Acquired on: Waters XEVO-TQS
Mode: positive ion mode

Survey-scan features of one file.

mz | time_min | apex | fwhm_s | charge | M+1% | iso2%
834.162 | 0.28 | 1.7e7 | 18 | - | - | -
488.005 | 0.30 | 1.7e7 | 18 | - | - | -
388.656 | 0.35 | 1.8e7 | 26 | - | - | -
326.498 | 0.35 | 1.8e7 | 14 | - | - | -
834.226 | 0.35 | 1.7e7 | 17 | - | - | -
326.561 | 0.37 | 1.7e7 | 13 | - | - | -
348.839 | 0.44 | 1.9e7 | 10 | - | - | -
393.009 | 0.44 | 1.8e7 | 7 | - | - | -
393.201 | 0.46 | 2.1e7 | 12 | - | - | -
392.945 | 0.46 | 2.0e7 | 7 | - | - | -
349.287 | 0.46 | 1.9e7 | 12 | - | - | -
392.881 | 0.46 | 1.9e7 | 5 | - | - | -
349.351 | 0.46 | 1.9e7 | 11 | - | - | -
348.711 | 0.46 | 1.8e7 | 7 | - | - | -
392.817 | 0.46 | 1.7e7 | 8 | - | - | -
393.393 | 0.46 | 1.7e7 | 5 | - | - | -
393.073 | 0.48 | 2.1e7 | 7 | - | - | -
393.137 | 0.48 | 2.0e7 | 15 | - | - | -
393.265 | 0.48 | 1.9e7 | 7 | - | - | -
393.329 | 0.48 | 1.7e7 | 5 | - | - | -
261.008 | 0.48 | 1.7e7 | 7 | - | - | -
358.697 | 0.53 | 1.7e7 | 5 | - | - | -
536.845 | 0.56 | 1.3e8 | 3 | - | - | -
536.909 | 0.56 | 1.3e8 | 3 | - | - | -
536.973 | 0.56 | 1.3e8 | 3 | - | - | -
537.037 | 0.56 | 1.3e8 | 3 | - | - | -
537.165 | 0.56 | 1.3e8 | 3 | - | - | -
515.786 | 0.56 | 1.3e8 | 4 | - | - | -
515.850 | 0.56 | 1.3e8 | 4 | - | - | -
516.170 | 0.56 | 1.3e8 | 4 | - | - | -
516.106 | 0.56 | 1.3e8 | 4 | - | - | -
516.042 | 0.56 | 1.2e8 | 4 | - | - | -
516.234 | 0.56 | 1.2e8 | 4 | - | - | -
515.978 | 0.56 | 1.2e8 | 4 | - | - | -
515.914 | 0.56 | 1.2e8 | 4 | - | - | -
516.362 | 0.56 | 1.2e8 | 4 | - | - | -
516.490 | 0.56 | 1.0e8 | 3 | - | - | -
516.554 | 0.56 | 9.3e7 | 3 | - | - | -
516.618 | 0.56 | 8.3e7 | 4 | - | - | -
516.682 | 0.56 | 6.0e7 | 3 | - | - | -
516.746 | 0.56 | 4.9e7 | 3 | - | - | -
473.218 | 0.60 | 9.5e7 | 3 | - | - | -
415.222 | 0.60 | 5.5e7 | 3 | - | - | -
415.030 | 0.60 | 5.3e7 | 3 | - | - | -
415.158 | 0.60 | 5.0e7 | 6 | - | - | -
414.966 | 0.60 | 5.0e7 | 6 | - | - | -
415.286 | 0.60 | 4.8e7 | 6 | - | - | -
139.561 | 0.60 | 1.9e7 | 139 | - | - | -
180.919 | 0.64 | 3.0e7 | 26 | - | - | -
269.970 | 0.65 | 4.6e7 | 11 | - | - | -
270.034 | 0.65 | 4.6e7 | 22 | - | - | -
178.934 | 0.65 | 3.6e7 | 22 | - | - | -
181.111 | 0.65 | 3.4e7 | 26 | - | - | -
181.047 | 0.65 | 3.1e7 | 28 | - | - | -
180.791 | 0.65 | 3.1e7 | 24 | - | - | -
180.855 | 0.65 | 3.0e7 | 25 | - | - | -
180.663 | 0.65 | 2.6e7 | 26 | - | - | -
178.550 | 0.65 | 2.2e7 | 8 | - | - | -
269.394 | 0.65 | 1.9e7 | 14 | - | - | -
270.290 | 0.65 | 1.8e7 | 16 | - | - | -
144.619 | 0.65 | 1.8e7 | 53 | - | - | -
798.895 | 0.65 | 1.7e7 | 13 | - | - | -
799.023 | 0.65 | 1.7e7 | 14 | - | - | -
799.151 | 0.65 | 1.7e7 | 11 | - | - | -
267.794 | 0.67 | 5.4e7 | 25 | - | - | -
267.730 | 0.67 | 5.2e7 | 20 | - | - | -
269.714 | 0.67 | 4.7e7 | 11 | - | - | -
267.602 | 0.67 | 4.6e7 | 8 | - | - | -
269.906 | 0.67 | 4.5e7 | 14 | - | - | -
269.778 | 0.67 | 4.4e7 | 11 | - | - | -
267.666 | 0.67 | 4.3e7 | 20 | - | - | -
269.842 | 0.67 | 4.3e7 | 18 | - | - | -
270.098 | 0.67 | 4.2e7 | 15 | - | - | -
269.650 | 0.67 | 4.2e7 | 18 | - | - | -
179.126 | 0.67 | 4.1e7 | 22 | - | - | -
178.998 | 0.67 | 4.1e7 | 23 | - | - | -
179.190 | 0.67 | 4.0e7 | 22 | - | - | -
179.062 | 0.67 | 3.8e7 | 24 | - | - | -
267.538 | 0.67 | 3.7e7 | 13 | - | - | -
178.870 | 0.67 | 3.7e7 | 24 | - | - | -
270.162 | 0.67 | 3.6e7 | 25 | - | - | -
179.254 | 0.67 | 3.5e7 | 23 | - | - | -
178.806 | 0.67 | 3.5e7 | 24 | - | - | -
269.586 | 0.67 | 3.4e7 | 35 | - | - | -
269.522 | 0.67 | 3.4e7 | 15 | - | - | -
270.226 | 0.67 | 3.3e7 | 16 | - | - | -
178.742 | 0.67 | 3.3e7 | 24 | - | - | -
267.474 | 0.67 | 3.1e7 | 15 | - | - | -
178.678 | 0.67 | 3.0e7 | 23 | - | - | -
181.239 | 0.67 | 3.0e7 | 25 | - | - | -
181.175 | 0.67 | 2.9e7 | 28 | - | - | -
178.614 | 0.67 | 2.9e7 | 18 | - | - | -
358.825 | 0.67 | 2.8e7 | 7 | - | - | -
269.458 | 0.67 | 2.8e7 | 40 | - | - | -
358.890 | 0.67 | 2.8e7 | 16 | - | - | -
358.697 | 0.67 | 2.8e7 | 8 | - | - | -
358.633 | 0.67 | 2.7e7 | 17 | - | - | -
358.953 | 0.67 | 2.7e7 | 7 | - | - | -
358.569 | 0.67 | 2.7e7 | 8 | - | - | -
358.505 | 0.67 | 2.6e7 | 35 | - | - | -
358.761 | 0.67 | 2.5e7 | 43 | - | - | -
179.318 | 0.67 | 2.5e7 | 16 | - | - | -
356.777 | 0.67 | 2.4e7 | 8 | - | - | -
358.441 | 0.67 | 2.4e7 | 7 | - | - | -
356.841 | 0.67 | 2.3e7 | 40 | - | - | -
181.303 | 0.67 | 2.3e7 | 22 | - | - | -
356.969 | 0.67 | 2.2e7 | 47 | - | - | -
358.377 | 0.67 | 2.2e7 | 8 | - | - | -
359.082 | 0.67 | 2.2e7 | 37 | - | - | -
356.713 | 0.67 | 2.1e7 | 43 | - | - | -
180.599 | 0.67 | 2.1e7 | 23 | - | - | -
267.410 | 0.67 | 2.1e7 | 8 | - | - | -
359.146 | 0.67 | 2.1e7 | 31 | - | - | -
357.033 | 0.67 | 2.0e7 | 7 | - | - | -
356.521 | 0.67 | 1.9e7 | 33 | - | - | -
358.313 | 0.67 | 1.9e7 | 14 | - | - | -
798.959 | 0.67 | 1.7e7 | 14 | - | - | -
180.983 | 0.69 | 3.3e7 | 26 | - | - | -
180.727 | 0.69 | 3.2e7 | 23 | - | - | -
359.018 | 0.69 | 2.3e7 | 15 | - | - | -
356.905 | 0.69 | 2.2e7 | 39 | - | - | -
145.003 | 0.69 | 2.1e7 | 135 | - | - | -
356.585 | 0.69 | 2.0e7 | 38 | - | - | -
356.649 | 0.69 | 1.9e7 | 33 | - | - | -
356.457 | 0.69 | 1.8e7 | 4 | - | - | -
798.703 | 0.69 | 1.7e7 | 14 | - | - | -
357.097 | 0.69 | 1.7e7 | 35 | - | - | -
487.877 | 0.71 | 1.7e7 | 18 | - | - | -
362.346 | 0.74 | 7.0e7 | 407 | - | - | -
362.090 | 0.74 | 6.9e7 | 406 | - | - | -
361.898 | 0.74 | 6.9e7 | 402 | - | - | -
362.154 | 0.74 | 6.5e7 | 405 | - | - | -
362.538 | 0.74 | 5.7e7 | 406 | - | - | -
362.730 | 0.74 | 2.3e7 | 392 | - | - | -
388.656 | 0.74 | 2.0e7 | 14 | - | - | -
333.795 | 0.76 | 1.0e8 | 412 | - | - | -
333.859 | 0.76 | 9.2e7 | 402 | - | - | -
334.179 | 0.76 | 8.8e7 | 401 | - | - | -
334.115 | 0.76 | 8.8e7 | 402 | - | - | -
334.371 | 0.76 | 8.8e7 | 396 | - | - | -
334.243 | 0.76 | 8.8e7 | 415 | - | - | -
333.923 | 0.76 | 8.2e7 | 402 | - | - | -
333.987 | 0.76 | 7.9e7 | 428 | - | - | -
334.499 | 0.76 | 7.7e7 | 402 | - | - | -
334.628 | 0.76 | 4.1e7 | 421 | - | - | -
334.692 | 0.76 | 2.6e7 | 407 | - | - | -
305.628 | 0.78 | 2.4e7 | 435 | - | - | -
361.706 | 0.90 | 1.3e8 | 407 | - | - | -
334.051 | 0.90 | 8.7e7 | 402 | - | - | -
361.770 | 0.90 | 8.7e7 | 402 | - | - | -
334.435 | 0.90 | 7.9e7 | 401 | - | - | -
362.282 | 0.90 | 7.2e7 | 378 | - | - | -
362.410 | 0.90 | 6.5e7 | 407 | - | - | -
361.962 | 0.90 | 6.2e7 | 398 | - | - | -
362.026 | 0.90 | 6.0e7 | 407 | - | - | -
334.564 | 0.90 | 6.0e7 | 402 | - | - | -
684.450 | 0.90 | 3.1e7 | 211 | - | - | -
833.202 | 0.90 | 2.3e7 | 152 | - | - | -
685.667 | 0.90 | 2.2e7 | 201 | - | - | -
833.842 | 0.90 | 2.1e7 | 164 | - | - | -
833.394 | 0.90 | 2.0e7 | 194 | - | - | -
834.162 | 0.90 | 2.0e7 | 145 | - | - | -
833.970 | 0.90 | 2.0e7 | 252 | - | - | -
834.034 | 0.90 | 1.9e7 | 145 | - | - | -
240.522 | 0.90 | 1.9e7 | 333 | - | - | -
516.426 | 0.90 | 1.9e7 | 297 | - | - | -
834.226 | 0.90 | 1.7e7 | 133 | - | - | -
239.946 | 0.92 | 2.4e7 | 409 | - | - | -
610.777 | 0.92 | 1.8e7 | 8 | - | - | -
610.905 | 0.92 | 1.7e7 | 5 | - | - | -
542.350 | 0.92 | 1.7e7 | 164 | - | - | -
305.244 | 0.93 | 8.1e7 | 393 | - | - | -
305.180 | 0.93 | 7.9e7 | 384 | - | - | -
305.116 | 0.93 | 7.8e7 | 396 | - | - | -
305.308 | 0.93 | 7.5e7 | 394 | - | - | -
304.988 | 0.93 | 7.5e7 | 384 | - | - | -
305.052 | 0.93 | 7.4e7 | 394 | - | - | -
304.924 | 0.93 | 7.3e7 | 383 | - | - | -
305.372 | 0.93 | 7.0e7 | 396 | - | - | -
304.860 | 0.93 | 7.0e7 | 348 | - | - | -
304.796 | 0.93 | 6.1e7 | 388 | - | - | -
304.732 | 0.93 | 6.0e7 | 406 | - | - | -
179.126 | 0.99 | 2.2e7 | 72 | - | - | -
178.678 | 0.99 | 1.9e7 | 25 | - | - | -
178.614 | 0.99 | 1.8e7 | 21 | - | - | -
359.594 | 1.41 | 2.4e7 | 196 | - | - | -
683.426 | 1.41 | 2.2e7 | 188 | - | - | -
487.045 | 1.43 | 5.1e7 | 302 | - | - | -
486.981 | 1.43 | 4.8e7 | 275 | - | - | -
387.952 | 1.46 | 2.5e7 | 414 | - | - | -
686.179 | 1.46 | 2.0e7 | 186 | - | - | -
303.644 | 1.48 | 3.1e7 | 427 | - | - | -
570.451 | 1.50 | 1.8e7 | 223 | - | - | -
516.554 | 1.50 | 1.8e7 | 249 | - | - | -
570.259 | 1.52 | 1.7e7 | 184 | - | - | -
388.528 | 1.53 | 2.5e7 | 410 | - | - | -
516.234 | 1.55 | 1.8e7 | 252 | - | - | -
516.490 | 1.57 | 1.9e7 | 248 | - | - | -
516.618 | 1.57 | 1.7e7 | 253 | - | - | -
359.658 | 1.59 | 1.1e8 | 407 | - | - | -
